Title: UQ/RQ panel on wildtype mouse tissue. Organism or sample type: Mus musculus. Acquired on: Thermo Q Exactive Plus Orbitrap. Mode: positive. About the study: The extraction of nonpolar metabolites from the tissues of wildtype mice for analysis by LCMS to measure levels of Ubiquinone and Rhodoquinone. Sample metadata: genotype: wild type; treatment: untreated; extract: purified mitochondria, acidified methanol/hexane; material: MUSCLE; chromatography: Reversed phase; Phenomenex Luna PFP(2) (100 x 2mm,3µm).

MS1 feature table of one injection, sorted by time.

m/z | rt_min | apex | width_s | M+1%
791.554 | 7.65 | 1.4e4 | 23 | -
932.873 | 7.65 | 1.4e4 | 20 | -
749.548 | 7.65 | 1.3e4 | 10 | -
645.504 | 7.66 | 2.2e4 | 29 | -
941.706 | 7.66 | 2.0e4 | 9 | -
659.517 | 7.66 | 1.6e4 | 6 | -
762.561 | 7.67 | 1.7e4 | 29 | -
865.665 | 7.67 | 1.3e4 | 7 | -
638.610 | 7.68 | 2.4e4 | 11 | -
937.712 | 7.68 | 1.9e4 | 7 | -
767.527 | 7.68 | 1.8e4 | 25 | -
835.568 | 7.68 | 1.6e4 | 9 | -
775.578 | 7.68 | 1.5e4 | 11 | -
911.701 | 7.69 | 2.9e4 | 28 | -
863.618 | 7.69 | 1.3e4 | 27 | -
792.596 | 7.70 | 2.6e4 | 28 | -
925.746 | 7.70 | 2.2e4 | 7 | -
649.444 | 7.70 | 1.8e4 | 31 | -
848.783 | 7.70 | 1.3e4 | 3 | -
703.537 | 7.70 | 1.3e4 | 20 | -
674.508 | 7.70 | 1.2e4 | 22 | -
809.777 | 7.70 | 1.2e4 | 9 | -
870.710 | 7.71 | 2.3e4 | 18 | -
689.533 | 7.71 | 1.6e4 | 12 | -
656.529 | 7.71 | 1.5e4 | 7 | -
918.704 | 7.71 | 1.4e4 | 34 | -
746.569 | 7.71 | 1.4e4 | 6 | -
945.725 | 7.71 | 1.3e4 | 18 | -
892.682 | 7.71 | 1.3e4 | 7 | -
887.682 | 7.72 | 1.2e4 | 5 | -
817.450 | 7.74 | 2.4e4 | 32 | -
601.467 | 7.74 | 1.6e4 | 31 | -
829.729 | 7.74 | 1.4e4 | 10 | -
887.700 | 7.74 | 1.4e4 | 26 | -
841.676 | 7.74 | 1.3e4 | 7 | -
677.486 | 7.78 | 1.4e4 | 11 | -
764.566 | 7.78 | 1.2e4 | 4 | -
940.726 | 7.79 | 1.4e4 | 12 | -
851.808 | 7.80 | 1.8e4 | 7 | -
884.685 | 7.80 | 1.6e4 | 10 | -
814.647 | 7.80 | 1.3e4 | 14 | -
865.665 | 7.80 | 1.2e4 | 3 | -
883.660 | 7.81 | 1.7e4 | 9 | -
915.703 | 7.81 | 1.6e4 | 6 | -
656.524 | 7.82 | 1.6e4 | 6 | -
659.512 | 7.82 | 1.5e4 | 23 | -
619.426 | 7.82 | 1.4e4 | 9 | -
647.461 | 7.82 | 1.3e4 | 4 | -
892.679 | 7.82 | 1.2e4 | 6 | -
682.490 | 7.85 | 1.7e4 | 7 | -
639.616 | 7.85 | 1.7e4 | 17 | -
643.516 | 7.86 | 1.3e4 | 15 | -
937.720 | 7.87 | 2.5e4 | 19 | -
872.736 | 7.87 | 1.7e4 | 5 | -
648.464 | 7.87 | 1.3e4 | 12 | -
911.712 | 7.88 | 4.4e4 | 19 | -
920.707 | 7.88 | 2.6e4 | 17 | -
883.673 | 7.88 | 2.3e4 | 16 | -
885.696 | 7.88 | 2.1e4 | 27 | -
689.522 | 7.88 | 1.7e4 | 9 | -
880.608 | 7.88 | 1.6e4 | 5 | -
647.471 | 7.88 | 1.4e4 | 4 | -
941.718 | 7.88 | 1.3e4 | 14 | -
836.586 | 7.88 | 1.2e4 | 53 | -
943.717 | 7.88 | 1.2e4 | 7 | -
640.591 | 7.89 | 3.9e4 | 102 | -
890.824 | 7.89 | 1.9e4 | 13 | -
933.688 | 7.89 | 1.5e4 | 16 | 67
749.543 | 7.89 | 1.2e4 | 18 | -
710.508 | 7.90 | 1.6e4 | 12 | -
669.624 | 7.91 | 3.4e4 | 83 | -
639.603 | 7.92 | 2.2e4 | 6 | -
910.704 | 7.92 | 1.5e4 | 9 | -
706.511 | 7.93 | 1.3e4 | 44 | -
721.500 | 7.93 | 1.2e4 | 12 | -
790.588 | 7.93 | 1.2e4 | 16 | -
760.577 | 7.94 | 2.0e4 | 37 | -
649.435 | 7.94 | 1.8e4 | 10 | -
666.638 | 7.95 | 4.2e4 | 32 | 55
773.443 | 7.95 | 2.2e4 | 6 | -
641.593 | 7.95 | 2.1e4 | 44 | 23
689.530 | 7.95 | 1.7e4 | 13 | -
744.588 | 7.95 | 1.7e4 | 6 | -
793.604 | 7.95 | 1.6e4 | 9 | -
912.723 | 7.96 | 2.6e4 | 17 | -
920.717 | 7.96 | 2.5e4 | 4 | -
891.673 | 7.96 | 2.2e4 | 6 | -
841.676 | 7.96 | 1.6e4 | 5 | -
938.738 | 7.96 | 1.6e4 | 13 | -
647.459 | 7.96 | 1.5e4 | 6 | -
918.693 | 7.96 | 1.5e4 | 22 | -
943.709 | 7.96 | 1.5e4 | 4 | -
656.519 | 7.98 | 1.4e4 | 7 | -
881.779 | 7.98 | 1.4e4 | 4 | 63
774.590 | 7.98 | 1.2e4 | 5 | -
693.466 | 7.98 | 1.2e4 | 9 | -
880.616 | 8.01 | 1.8e4 | 8 | -
619.437 | 8.01 | 1.4e4 | 14 | -
686.428 | 8.02 | 3.8e4 | 47 | -
891.678 | 8.02 | 2.3e4 | 5 | 49
872.734 | 8.02 | 2.2e4 | 4 | -
835.573 | 8.02 | 1.9e4 | 13 | -
939.733 | 8.02 | 1.7e4 | 3 | -
943.720 | 8.02 | 1.7e4 | 8 | 75
938.719 | 8.02 | 1.4e4 | 2 | -
934.880 | 8.02 | 1.3e4 | 10 | -
909.689 | 8.02 | 3.6e4 | 30 | -
677.480 | 8.02 | 1.6e4 | 3 | -
906.844 | 8.03 | 1.2e4 | 5 | -
876.809 | 8.03 | 1.5e4 | 11 | -
864.801 | 8.03 | 1.2e4 | 8 | 74
749.554 | 8.03 | 1.2e4 | 1 | -
747.536 | 8.03 | 1.2e4 | 10 | -
738.541 | 8.04 | 1.4e4 | 11 | -
624.605 | 8.04 | 1.3e4 | 21 | -
732.555 | 8.04 | 1.9e4 | 6 | -
647.471 | 8.04 | 1.2e4 | 3 | -
872.731 | 8.04 | 1.9e4 | 4 | -
887.711 | 8.04 | 1.5e4 | 9 | -
643.521 | 8.04 | 1.3e4 | 5 | -
837.587 | 8.04 | 1.3e4 | 9 | -
906.871 | 8.05 | 1.6e4 | 1 | -
746.559 | 8.05 | 1.4e4 | 21 | -
910.694 | 8.05 | 2.2e4 | 28 | -
886.707 | 8.05 | 1.9e4 | 11 | -
868.706 | 8.05 | 1.8e4 | 1 | -
791.553 | 8.05 | 1.6e4 | 6 | -
907.644 | 8.05 | 1.5e4 | 1 | -
843.684 | 8.05 | 1.4e4 | 6 | -
811.565 | 8.05 | 1.4e4 | 12 | -
941.721 | 8.05 | 1.4e4 | 6 | -
690.522 | 8.05 | 1.3e4 | 2 | -
939.718 | 8.05 | 1.3e4 | 1 | -
858.668 | 8.05 | 1.3e4 | 2 | -
622.436 | 8.05 | 1.2e4 | 36 | -
601.464 | 8.05 | 1.5e4 | 1 | -
705.513 | 8.05 | 1.3e4 | 1 | -
928.709 | 8.06 | 1.3e4 | 3 | -
927.727 | 8.06 | 1.2e4 | 5 | -
794.613 | 8.06 | 1.2e4 | 2 | -
774.582 | 8.06 | 1.6e4 | 5 | -
922.734 | 8.06 | 3.6e4 | 37 | -
898.745 | 8.06 | 3.3e4 | 14 | -
867.686 | 8.06 | 3.2e4 | 38 | 75
773.435 | 8.06 | 3.2e4 | 64 | -
907.659 | 8.06 | 2.9e4 | 11 | -
884.687 | 8.06 | 2.5e4 | 19 | -
879.611 | 8.06 | 2.3e4 | 3 | -
891.682 | 8.06 | 2.3e4 | 8 | 76
935.704 | 8.06 | 2.1e4 | 23 | 64
933.693 | 8.06 | 1.9e4 | 14 | 67
918.700 | 8.06 | 1.7e4 | 14 | -
841.676 | 8.06 | 1.6e4 | 2 | -
865.662 | 8.06 | 1.5e4 | 27 | -
814.641 | 8.06 | 1.5e4 | 8 | -
861.600 | 8.06 | 1.4e4 | 9 | 54
842.679 | 8.06 | 1.4e4 | 2 | -
775.576 | 8.06 | 1.4e4 | 6 | -
883.682 | 8.07 | 2.3e4 | 2 | -
732.556 | 8.07 | 1.9e4 | 4 | -
835.584 | 8.07 | 1.7e4 | 2 | 65
836.584 | 8.07 | 1.4e4 | 14 | -
811.564 | 8.07 | 1.3e4 | 5 | -
931.687 | 8.07 | 1.2e4 | 21 | -
700.558 | 8.07 | 1.6e4 | 10 | -
777.580 | 8.07 | 1.4e4 | 17 | -
753.516 | 8.08 | 2.0e4 | 18 | -
649.441 | 8.08 | 1.7e4 | 9 | -
731.487 | 8.08 | 2.5e4 | 46 | -
649.449 | 8.08 | 1.6e4 | 2 | -
643.518 | 8.08 | 1.4e4 | 6 | -
854.579 | 8.08 | 1.4e4 | 3 | -
943.712 | 8.08 | 1.3e4 | 2 | -
796.528 | 8.09 | 2.0e4 | 18 | -
751.527 | 8.09 | 1.8e4 | 9 | -
762.561 | 8.09 | 1.8e4 | 17 | -
880.614 | 8.09 | 1.6e4 | 2 | -
648.469 | 8.09 | 1.4e4 | 7 | -
733.545 | 8.09 | 1.3e4 | 8 | -
934.882 | 8.09 | 1.3e4 | 4 | -
907.850 | 8.09 | 1.2e4 | 4 | -
721.500 | 8.09 | 1.5e4 | 9 | -
624.600 | 8.10 | 1.2e4 | 2 | -
726.456 | 8.10 | 2.1e4 | 9 | -
673.529 | 8.10 | 1.9e4 | 45 | -
636.599 | 8.10 | 1.2e4 | 1 | -
910.686 | 8.10 | 1.7e4 | 4 | -
886.714 | 8.10 | 1.6e4 | 1 | -
880.630 | 8.10 | 1.6e4 | 2 | -
913.716 | 8.11 | 2.2e4 | 2 | -
793.594 | 8.11 | 1.7e4 | 5 | -
776.584 | 8.11 | 1.2e4 | 1 | -
832.633 | 8.11 | 1.2e4 | 5 | -
904.838 | 8.11 | 1.2e4 | 9 | -
645.508 | 8.11 | 1.9e4 | 11 | -
619.427 | 8.11 | 1.2e4 | 2 | -
706.508 | 8.11 | 1.2e4 | 9 | -
730.562 | 8.11 | 2.1e4 | 6 | -
788.610 | 8.11 | 1.8e4 | 4 | 65
899.737 | 8.11 | 1.3e4 | 3 | -
907.877 | 8.12 | 1.6e4 | 1 | -
774.582 | 8.12 | 1.6e4 | 5 | -
706.788 | 8.12 | 1.6e4 | 4 | 57
939.726 | 8.12 | 1.3e4 | 5 | -
854.580 | 8.12 | 1.3e4 | 1 | -
659.512 | 8.13 | 1.7e4 | 8 | -
879.608 | 8.13 | 2.3e4 | 6 | -
689.526 | 8.13 | 1.7e4 | 4 | -
872.732 | 8.13 | 1.4e4 | 4 | -
749.543 | 8.13 | 1.4e4 | 14 | -
920.712 | 8.13 | 2.8e4 | 17 | -
883.674 | 8.13 | 2.5e4 | 7 | -
907.663 | 8.13 | 2.1e4 | 2 | -
649.446 | 8.13 | 1.8e4 | 5 | -
705.510 | 8.13 | 1.7e4 | 13 | -
858.667 | 8.13 | 1.5e4 | 6 | -
915.699 | 8.13 | 1.4e4 | 12 | -
713.447 | 8.13 | 1.4e4 | 2 | 64
927.191 | 8.13 | 1.4e4 | 2 | -
693.470 | 8.13 | 1.3e4 | 2 | -
789.603 | 8.14 | 1.2e4 | 2 | -
702.535 | 8.14 | 1.9e4 | 4 | -
907.878 | 8.15 | 2.0e4 | 2 | -
677.484 | 8.15 | 1.8e4 | 20 | -
730.568 | 8.15 | 1.9e4 | 1 | -
945.723 | 8.15 | 1.6e4 | 16 | 76
843.694 | 8.15 | 1.2e4 | 2 | -
861.604 | 8.15 | 1.2e4 | 4 | -
639.605 | 8.15 | 1.9e4 | 3 | -
732.561 | 8.15 | 1.9e4 | 1 | -
788.607 | 8.16 | 1.9e4 | 2 | -
767.532 | 8.16 | 1.8e4 | 17 | -
746.561 | 8.16 | 1.8e4 | 5 | -
748.545 | 8.16 | 1.7e4 | 2 | -
777.581 | 8.16 | 1.6e4 | 10 | -
892.677 | 8.16 | 1.5e4 | 1 | -
935.708 | 8.16 | 1.4e4 | 1 | -
612.506 | 8.16 | 1.2e4 | 3 | -
689.524 | 8.16 | 1.6e4 | 4 | -
639.416 | 8.16 | 1.3e4 | 2 | -
907.851 | 8.16 | 1.5e4 | 1 | -
792.592 | 8.17 | 2.3e4 | 16 | -
713.443 | 8.17 | 2.1e4 | 40 | -
910.683 | 8.17 | 2.1e4 | 1 | -
796.524 | 8.17 | 2.0e4 | 4 | -
643.522 | 8.17 | 1.9e4 | 2 | -
863.617 | 8.17 | 1.7e4 | 8 | -
939.734 | 8.17 | 1.6e4 | 2 | 56
744.581 | 8.17 | 1.5e4 | 12 | -
633.465 | 8.17 | 1.3e4 | 1 | -
882.647 | 8.17 | 1.2e4 | 2 | -
933.693 | 8.17 | 1.5e4 | 3 | -
633.641 | 8.17 | 1.5e4 | 3 | -
884.687 | 8.17 | 1.8e4 | 9 | -
767.538 | 8.17 | 1.4e4 | 2 | -
775.578 | 8.17 | 1.3e4 | 10 | -
652.635 | 8.17 | 1.2e4 | 22 | -
943.718 | 8.18 | 1.7e4 | 13 | -
891.688 | 8.18 | 1.7e4 | 2 | -
880.631 | 8.18 | 1.4e4 | 2 | -
818.835 | 8.19 | 1.9e4 | 12 | -
639.617 | 8.19 | 1.3e4 | 2 | -
823.794 | 8.19 | 2.1e4 | 9 | -
891.680 | 8.19 | 1.9e4 | 7 | -
656.526 | 8.19 | 1.7e4 | 18 | -
706.782 | 8.19 | 1.4e4 | 16 | -
790.584 | 8.19 | 1.4e4 | 15 | -
835.575 | 8.20 | 1.8e4 | 10 | -
886.704 | 8.20 | 1.5e4 | 11 | -
673.537 | 8.20 | 1.5e4 | 3 | -
910.698 | 8.20 | 1.2e4 | 1 | -
751.532 | 8.20 | 1.8e4 | 3 | -
788.613 | 8.20 | 1.6e4 | 7 | -
935.698 | 8.20 | 1.3e4 | 2 | -
601.469 | 8.21 | 2.0e4 | 7 | -
817.471 | 8.21 | 1.5e4 | 1 | -
841.678 | 8.21 | 1.5e4 | 3 | -
872.740 | 8.21 | 1.5e4 | 7 | -
930.861 | 8.21 | 2.7e4 | 13 | 62
907.878 | 8.21 | 2.1e4 | 6 | -
746.552 | 8.21 | 1.3e4 | 1 | -
929.188 | 8.22 | 2.3e4 | 8 | -
959.270 | 8.22 | 1.5e4 | 16 | -
744.587 | 8.22 | 1.3e4 | 2 | -
910.691 | 8.22 | 1.3e4 | 1 | -
871.718 | 8.22 | 2.8e4 | 11 | -
927.186 | 8.22 | 2.7e4 | 9 | -
649.442 | 8.22 | 1.7e4 | 9 | -
835.564 | 8.22 | 1.6e4 | 3 | -
814.638 | 8.22 | 1.4e4 | 9 | -
699.409 | 8.22 | 1.2e4 | 4 | -
948.282 | 8.22 | 2.5e4 | 12 | 89
660.493 | 8.22 | 2.4e4 | 15 | -
730.562 | 8.22 | 2.1e4 | 27 | -
823.805 | 8.22 | 1.5e4 | 2 | -
952.793 | 8.22 | 2.2e4 | 3 | -
952.785 | 8.23 | 2.4e4 | 7 | -
727.463 | 8.23 | 2.0e4 | 32 | 34
912.258 | 8.23 | 1.8e4 | 10 | -
647.460 | 8.23 | 1.3e4 | 3 | -
941.713 | 8.23 | 1.3e4 | 6 | -
797.538 | 8.23 | 1.2e4 | 1 | -
601.471 | 8.23 | 1.8e4 | 6 | -
892.690 | 8.23 | 1.4e4 | 8 | -
937.708 | 8.24 | 1.7e4 | 2 | -
935.856 | 8.24 | 1.4e4 | 2 | -
633.450 | 8.24 | 1.2e4 | 3 | -
951.789 | 8.24 | 2.7e4 | 7 | -
912.713 | 8.24 | 2.3e4 | 28 | 90
753.512 | 8.24 | 2.2e4 | 14 | -
899.750 | 8.24 | 2.1e4 | 4 | -
645.505 | 8.24 | 1.9e4 | 3 | -
927.769 | 8.24 | 1.8e4 | 1 | -
907.851 | 8.24 | 1.8e4 | 3 | -
931.858 | 8.24 | 1.8e4 | 5 | -
788.603 | 8.24 | 1.7e4 | 1 | -
958.272 | 8.24 | 1.6e4 | 12 | -
863.611 | 8.24 | 1.5e4 | 4 | -
938.727 | 8.24 | 1.3e4 | 1 | -
930.189 | 8.24 | 1.2e4 | 11 | -
928.188 | 8.24 | 2.3e4 | 10 | -
673.525 | 8.24 | 1.5e4 | 7 | -
957.272 | 8.24 | 1.6e4 | 12 | -
905.636 | 8.24 | 1.3e4 | 1 | -
686.438 | 8.25 | 3.3e4 | 1 | -
647.471 | 8.25 | 1.2e4 | 2 | -
936.826 | 8.25 | 1.2e4 | 1 | -
879.619 | 8.25 | 2.2e4 | 2 | -
710.510 | 8.25 | 2.1e4 | 23 | -
907.647 | 8.25 | 2.1e4 | 7 | -
771.625 | 8.25 | 1.3e4 | 5 | -
719.544 | 8.25 | 1.4e4 | 7 | -
746.564 | 8.25 | 1.4e4 | 3 | -
726.452 | 8.25 | 2.0e4 | 3 | -
648.472 | 8.25 | 1.3e4 | 4 | -
823.784 | 8.25 | 1.3e4 | 5 | 69
911.691 | 8.26 | 2.8e4 | 6 | -
951.778 | 8.26 | 2.8e4 | 1 | -
673.537 | 8.26 | 1.5e4 | 1 | -
811.568 | 8.26 | 1.2e4 | 2 | -
639.617 | 8.26 | 1.5e4 | 6 | -
700.556 | 8.26 | 1.4e4 | 4 | -
693.471 | 8.26 | 1.3e4 | 2 | -
763.555 | 8.26 | 1.3e4 | 3 | -
619.434 | 8.26 | 1.3e4 | 5 | -
735.533 | 8.26 | 1.2e4 | 3 | -
721.505 | 8.26 | 1.2e4 | 4 | -
937.711 | 8.26 | 2.5e4 | 1 | -
796.528 | 8.26 | 2.1e4 | 4 | -
748.554 | 8.26 | 2.0e4 | 7 | -
707.488 | 8.26 | 1.6e4 | 5 | -
706.509 | 8.26 | 1.5e4 | 12 | -
775.587 | 8.26 | 1.4e4 | 8 | -
946.726 | 8.26 | 1.2e4 | 1 | 88
704.516 | 8.27 | 1.6e4 | 3 | -
819.593 | 8.27 | 1.5e4 | 6 | -
791.554 | 8.27 | 1.5e4 | 12 | -
776.578 | 8.27 | 1.4e4 | 10 | -
880.624 | 8.27 | 1.3e4 | 5 | -
724.507 | 8.27 | 1.2e4 | 1 | -
733.547 | 8.27 | 1.2e4 | 6 | -
936.834 | 8.27 | 1.3e4 | 1 | -
885.699 | 8.28 | 2.1e4 | 6 | -
870.719 | 8.28 | 1.8e4 | 1 | -
907.647 | 8.28 | 1.8e4 | 1 | -
967.738 | 8.28 | 1.8e4 | 3 | -
929.180 | 8.28 | 1.7e4 | 1 | -
677.473 | 8.28 | 1.5e4 | 2 | -
841.676 | 8.28 | 1.5e4 | 2 | -
814.645 | 8.28 | 1.5e4 | 4 | 74
791.562 | 8.28 | 1.3e4 | 2 | -
687.548 | 8.28 | 1.2e4 | 5 | -
788.613 | 8.29 | 1.9e4 | 9 | -
817.471 | 8.29 | 1.6e4 | 1 | -
746.556 | 8.29 | 1.3e4 | 6 | -
662.734 | 8.29 | 1.2e4 | 12 | -
935.858 | 8.29 | 1.4e4 | 2 | -
647.460 | 8.29 | 1.3e4 | 3 | -
846.622 | 8.29 | 1.2e4 | 3 | -
749.553 | 8.29 | 1.3e4 | 2 | -
744.581 | 8.30 | 1.5e4 | 7 | -
673.529 | 8.30 | 1.6e4 | 4 | -
719.552 | 8.30 | 1.3e4 | 1 | -
936.834 | 8.30 | 1.2e4 | 1 | -
932.872 | 8.30 | 2.9e4 | 17 | -
661.499 | 8.30 | 2.0e4 | 2 | -
843.698 | 8.30 | 1.4e4 | 1 | -
931.857 | 8.30 | 1.2e4 | 6 | -
910.810 | 8.31 | 4.4e4 | 4 | -
726.456 | 8.31 | 2.4e4 | 15 | -
702.523 | 8.31 | 2.0e4 | 2 | 57
748.559 | 8.31 | 1.8e4 | 1 | -
796.541 | 8.31 | 1.8e4 | 1 | -
761.581 | 8.31 | 1.2e4 | 1 | -
633.467 | 8.31 | 1.2e4 | 1 | -
682.484 | 8.31 | 2.1e4 | 8 | -
690.526 | 8.31 | 1.7e4 | 32 | -
933.691 | 8.31 | 1.7e4 | 4 | -
969.743 | 8.31 | 1.5e4 | 3 | -
659.516 | 8.31 | 1.4e4 | 3 | -
